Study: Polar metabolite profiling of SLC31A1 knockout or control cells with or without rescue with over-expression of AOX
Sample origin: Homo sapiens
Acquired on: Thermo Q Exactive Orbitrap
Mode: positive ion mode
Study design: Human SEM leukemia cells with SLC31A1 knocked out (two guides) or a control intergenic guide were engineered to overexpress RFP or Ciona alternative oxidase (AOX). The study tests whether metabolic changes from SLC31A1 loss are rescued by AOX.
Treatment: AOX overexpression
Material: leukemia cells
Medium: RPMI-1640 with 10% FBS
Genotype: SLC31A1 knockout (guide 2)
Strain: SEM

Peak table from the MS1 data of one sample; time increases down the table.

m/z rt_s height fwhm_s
578.134 731 2.8e4 20
211.169 731 2.6e4 266
577.100 731 2.5e4 60
423.016 733 7.2e4 12
539.118 733 5.3e4 18
560.124 733 3.9e4 17
549.109 733 3.7e4 143
508.129 733 3.4e4 29
371.012 733 3.3e4 11
393.065 733 2.9e4 40
386.108 733 2.9e4 34
572.144 733 2.9e4 42
558.127 733 2.6e4 8
321.044 735 4.8e4 41
367.049 735 3.3e4 22
430.118 735 2.6e4 14
184.181 736 8.1e4 384
601.124 736 6.7e4 37
491.103 736 3.2e4 66
186.197 736 2.9e4 182
305.050 736 2.9e4 9
429.023 736 2.7e4 14
460.203 736 2.5e4 229
189.160 738 1.6e5 15
462.035 738 3.6e4 23
623.102 738 2.7e4 23
397.086 739 1.2e5 29
396.091 739 3.3e4 28
433.059 741 4.9e4 41
191.139 741 3.4e4 58
402.043 741 2.8e4 34
424.100 742 1.2e5 12
405.064 742 4.6e4 25
630.147 742 4.3e4 25
280.113 742 4.3e4 17
600.139 742 4.2e4 98
327.031 742 2.9e4 29
380.061 742 2.6e4 25
192.131 742 2.5e4 318
595.112 742 2.4e4 40
450.087 744 4.9e4 89
531.097 744 3.4e4 55
510.121 744 3.1e4 11
557.073 744 2.8e4 17
453.086 745 1.1e5 25
584.142 745 5.2e4 60
429.063 745 4.1e4 92
540.101 745 3.4e4 37
491.064 745 3.3e4 91
589.099 745 3.0e4 48
528.119 745 3.0e4 45
541.103 745 2.8e4 22
582.128 745 2.4e4 34
475.068 747 9.5e4 38
612.136 747 3.0e4 32
482.114 747 2.7e4 52
116.071 748 2.8e5 23
115.087 748 6.1e4 23
511.091 748 3.7e4 45
433.038 748 3.3e4 34
732.179 748 3.2e4 29
406.058 748 3.0e4 17
446.093 750 1.5e5 18
384.112 750 5.6e4 18
377.010 750 4.4e4 17
463.121 750 3.0e4 12
473.032 750 2.5e4 8
339.054 751 3.0e5 15
369.248 751 9.5e4 23
411.052 751 3.8e4 29
451.049 751 3.4e4 31
406.096 753 1.3e5 22
535.093 753 3.8e4 52
345.042 753 3.5e4 23
258.061 753 2.5e4 20
456.097 755 5.6e4 23
434.128 755 3.7e4 15
401.010 755 2.8e4 12
385.037 756 8.7e4 20
408.112 756 7.3e4 20
363.055 758 1.7e5 17
389.070 758 9.4e4 28
380.081 758 8.1e4 17
396.075 758 6.6e4 18
377.031 758 5.5e4 14
830.587 758 2.9e4 9
308.090 758 2.7e4 22
250.038 758 2.6e4 8
551.125 759 6.4e4 17
503.064 759 5.5e4 40
405.026 759 3.5e4 14
386.995 761 1.1e5 15
598.067 761 6.4e4 11
591.116 761 2.7e4 29
469.042 761 2.6e4 11
331.029 762 1.5e5 17
393.003 762 9.9e4 22
534.131 762 8.6e4 34
498.109 762 7.3e4 76
394.096 762 5.5e4 18
348.055 762 3.5e4 34
451.070 762 2.6e4 77
470.039 764 2.7e4 15
416.082 764 2.7e4 52
256.175 764 2.6e4 276
539.086 765 3.6e4 40
523.998 765 3.0e4 25
347.071 767 2.0e5 14
369.053 767 3.5e4 11
276.992 767 2.5e4 12
387.053 768 3.2e4 60
621.313 768 3.0e4 11
557.072 768 2.7e4 22
617.943 768 2.6e4 11
202.119 768 2.4e4 56
144.102 770 9.6e4 26
126.128 770 2.5e4 298
520.104 772 1.9e5 22
552.120 772 4.4e4 29
519.097 772 3.3e4 81
398.071 772 2.7e4 19
161.128 773 2.3e5 23
556.141 773 5.2e4 15
368.081 773 3.7e4 34
128.954 775 1.8e5 6
172.982 775 9.8e4 20
561.100 775 3.2e4 49
160.133 775 2.9e4 213
525.084 775 2.7e4 19
533.114 778 4.3e4 20
455.080 778 3.8e4 15
356.081 779 1.5e5 17
339.055 779 1.5e5 31
362.040 779 3.4e4 14
457.058 781 3.7e4 71
384.112 781 3.6e4 15
593.096 781 2.7e4 31
386.092 782 3.1e4 14
988.643 782 3.0e4 22
573.104 782 2.5e4 17
234.982 784 9.1e4 26
391.048 784 5.1e4 20
602.150 784 2.9e4 25
988.701 785 4.4e4 14
678.125 785 3.7e4 15
988.583 787 3.5e4 28
256.964 787 2.4e4 19
373.036 788 3.4e4 51
343.026 790 9.5e4 19
338.071 792 1.5e5 19
411.052 792 3.0e4 15
193.002 792 2.7e4 263
359.000 793 2.8e4 15
709.643 793 2.4e4 17
166.086 795 2.6e4 285
406.097 796 6.2e4 15
203.103 798 1.2e5 65
347.071 798 1.1e5 14
489.086 798 4.6e4 19
311.179 798 4.1e4 131
557.072 798 3.0e4 32
988.820 799 3.6e4 11
188.129 799 2.6e4 116
100.087 801 3.6e5 50
366.039 801 2.1e5 15
194.045 801 2.0e5 12
212.055 801 1.5e5 11
286.055 801 1.3e5 12
258.061 801 1.2e5 12
230.113 801 9.0e4 145
385.072 801 6.2e4 14
380.129 801 4.6e4 11
339.102 801 4.4e4 11
240.050 801 4.2e4 15
425.139 801 3.5e4 9
166.050 801 3.4e4 17
422.035 801 3.2e4 15
176.034 801 3.2e4 11
687.104 801 2.9e4 6
129.018 801 2.8e4 14
461.054 801 2.8e4 36
828.252 801 2.8e4 20
276.071 802 2.1e5 14
654.128 802 4.6e4 15
382.013 802 3.7e4 14
362.029 802 3.1e4 14
400.053 802 3.0e4 11
660.170 802 2.8e4 8
407.053 802 2.8e4 14
441.134 802 2.4e4 11
456.097 804 7.4e4 22
388.022 804 4.1e4 19
443.094 807 3.4e4 60
714.805 807 2.4e4 11
365.008 809 2.4e4 36
481.081 810 6.5e4 25
246.181 813 9.5e4 20
154.130 815 3.0e4 19
147.113 816 3.3e5 22
154.124 818 1.1e5 20
